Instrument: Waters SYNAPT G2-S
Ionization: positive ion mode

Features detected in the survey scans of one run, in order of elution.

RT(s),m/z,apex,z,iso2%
320,226.044,6.1e2,-,-
320,820.973,5.5e2,-,-
320,732.492,5.2e2,-,-
320,678.962,4.5e2,-,-
320,738.969,3.9e2,-,-
320,760.928,3.5e2,-,-
321,818.968,1.5e3,-,-
321,789.987,1.3e3,-,-
321,801.482,9.0e2,-,-
321,831.489,8.5e2,-,-
321,842.489,5.3e2,-,-
321,790.492,4.7e2,-,-
321,172.979,4.2e2,-,-
322,666.065,1.7e3,-,-
322,748.070,1.5e3,-,-
322,829.007,1.4e3,1,-
322,502.059,1.3e3,-,-
322,746.997,1.2e3,1,74
322,500.990,1.1e3,-,-
322,596.472,1.0e3,-,-
322,664.994,8.4e2,-,-
322,755.028,6.0e2,-,-
322,836.005,3.6e2,-,-
323,830.071,1.2e3,-,-
323,810.002,8.8e2,-,-
323,384.064,8.0e2,-,-
323,582.993,7.9e2,-,-
323,690.997,6.5e2,-,-
323,254.982,6.2e2,-,-
323,836.018,4.8e2,-,-
323,732.045,3.9e2,-,-
323,532.978,3.7e2,-,-
325,731.992,1.6e3,1,-
325,773.498,8.2e2,-,-
325,707.987,7.1e2,-,-
325,767.965,6.6e2,-,-
325,408.956,5.2e2,-,-
325,814.049,5.1e2,-,-
325,613.985,4.4e2,-,-
325,726.987,4.3e2,-,-
325,160.034,4.1e2,-,-
325,650.492,4.0e2,-,-
325,790.991,4.0e2,-,-
325,133.024,3.8e2,-,-
325,815.003,3.7e2,-,-
326,341.029,1.5e3,-,-
326,345.013,1.3e3,-,-
326,732.037,1.3e3,-,-
326,531.001,1.3e3,-,-
326,568.035,1.1e3,-,-
326,591.021,1.1e3,-,-
326,263.073,1.0e3,-,-
326,587.037,1.0e3,-,-
326,448.998,9.0e2,-,-
326,203.052,8.7e2,-,-
326,777.994,7.7e2,-,-
326,669.038,7.6e2,-,-
326,366.995,7.3e2,-,-
326,801.975,7.1e2,-,-
326,284.993,7.1e2,-,-
326,833.046,6.4e2,-,-
326,505.035,6.3e2,-,-
326,629.046,6.2e2,-,-
326,256.066,6.1e2,-,-
326,777.013,6.1e2,-,-
326,719.963,6.0e2,-,-
326,613.010,5.1e2,-,-
326,673.028,4.2e2,-,-
326,821.979,4.2e2,2,-
326,614.984,4.2e2,-,-
326,837.998,4.0e2,-,-
327,486.033,1.5e3,-,-
327,650.040,1.1e3,-,-
327,162.997,9.8e2,-,-
327,195.024,8.1e2,-,-
327,253.047,6.7e2,-,-
327,171.013,6.5e2,-,-
327,259.026,6.2e2,-,-
327,308.933,5.2e2,-,-
327,359.028,3.8e2,-,-
328,185.029,1.0e3,-,-
328,251.136,9.6e2,-,-
328,144.927,7.3e2,-,-
328,333.017,7.0e2,-,-
328,299.012,6.9e2,-,-
328,180.074,5.6e2,-,-
328,423.197,5.5e2,-,-
328,464.051,5.0e2,-,-
328,235.010,4.8e2,-,-
328,135.004,4.0e2,-,-
328,320.993,4.0e2,-,-
328,265.114,3.5e2,-,-
329,226.143,8.8e2,-,-
329,450.168,8.8e2,-,-
329,263.136,5.1e2,-,-
329,158.091,5.0e2,-,-
329,271.058,4.5e2,-,-
329,197.053,4.2e2,-,-
329,439.171,4.0e2,-,-
330,226.116,1.1e3,-,-
330,113.023,6.4e2,-,-
330,359.123,6.2e2,-,-
330,211.057,4.3e2,-,-
330,413.122,4.3e2,-,-
330,326.086,3.9e2,-,-
331,467.161,1.4e3,-,-
331,239.138,1.1e3,-,-
331,420.005,6.4e2,-,-
331,481.149,6.1e2,-,-
331,174.013,4.3e2,-,-
331,295.125,3.7e2,-,-
331,255.096,3.6e2,-,-
332,141.065,1.1e3,-,-
332,741.106,1.0e3,-,-
332,144.045,7.5e2,-,-
332,262.077,6.6e2,-,-
332,134.095,5.4e2,-,-
332,705.127,3.9e2,-,-
332,248.097,3.7e2,-,-
332,188.103,3.5e2,-,-
332,706.131,3.5e2,-,-
333,200.010,1.0e3,-,-
333,174.123,7.3e2,-,-
333,159.028,7.0e2,-,-
333,719.126,7.0e2,1,-
333,779.148,5.8e2,1,-
333,611.184,4.7e2,-,-
333,413.997,4.1e2,-,-
333,278.051,3.6e2,-,-
334,240.095,1.7e3,-,-
334,309.140,1.2e3,-,-
334,192.023,7.7e2,-,-
334,287.158,6.5e2,-,-
334,285.335,5.1e2,-,-
334,233.062,4.5e2,-,-
335,325.138,6.9e2,-,-
335,192.998,4.6e2,-,-
335,402.096,4.1e2,-,-
335,209.115,3.7e2,-,-
336,219.134,8.6e2,-,-
336,487.505,7.5e2,-,-
336,155.043,7.1e2,-,-
336,114.055,5.3e2,-,-
336,272.138,4.8e2,-,-
337,334.337,1.5e3,-,-
337,174.087,7.8e2,-,-
337,158.128,7.5e2,-,-
337,307.137,6.5e2,-,-
337,270.154,5.9e2,-,-
337,781.141,4.7e2,-,-
337,551.628,4.6e2,-,-
338,176.128,1.1e3,-,-
338,343.062,7.5e2,-,-
338,266.174,7.2e2,-,-
338,214.143,4.6e2,-,-
338,231.169,4.3e2,-,-
338,252.142,4.3e2,-,-
338,303.188,4.1e2,-,-
339,411.160,1.0e3,-,-
339,459.473,9.7e2,-,-
339,176.127,9.2e2,-,-
339,427.134,5.4e2,-,-
339,800.240,3.5e2,-,-
341,364.098,1.2e3,-,-
341,402.053,7.3e2,-,-
341,236.148,5.5e2,-,-
341,386.079,5.4e2,-,-
341,481.178,4.3e2,-,-
341,124.075,4.1e2,-,-
341,337.088,4.1e2,-,-
342,293.062,1.2e3,-,-
342,255.133,8.9e2,-,-
342,331.077,8.0e2,-,-
342,297.144,7.5e2,-,-
342,431.095,7.0e2,-,-
342,255.065,6.9e2,-,-
342,299.108,5.6e2,-,-
343,229.128,9.2e2,-,-
343,253.129,9.1e2,-,-
343,290.122,7.6e2,-,-
343,111.055,7.4e2,-,-
343,157.060,7.4e2,-,-
343,242.155,5.5e2,-,-
343,164.994,5.5e2,-,-
343,262.127,3.5e2,-,-
344,261.123,1.1e3,-,-
344,315.103,1.0e3,-,-
344,166.097,9.0e2,-,-
344,141.065,8.9e2,-,-
344,378.981,8.7e2,-,-
345,186.087,7.1e2,-,-
345,262.037,6.3e2,-,-
345,201.073,5.5e2,-,-
345,216.032,5.0e2,-,-
345,401.118,3.6e2,-,-
346,333.140,8.6e2,-,-
346,146.117,7.1e2,-,-
346,294.179,6.0e2,-,-
346,247.091,3.9e2,-,-
347,834.243,6.9e2,-,-
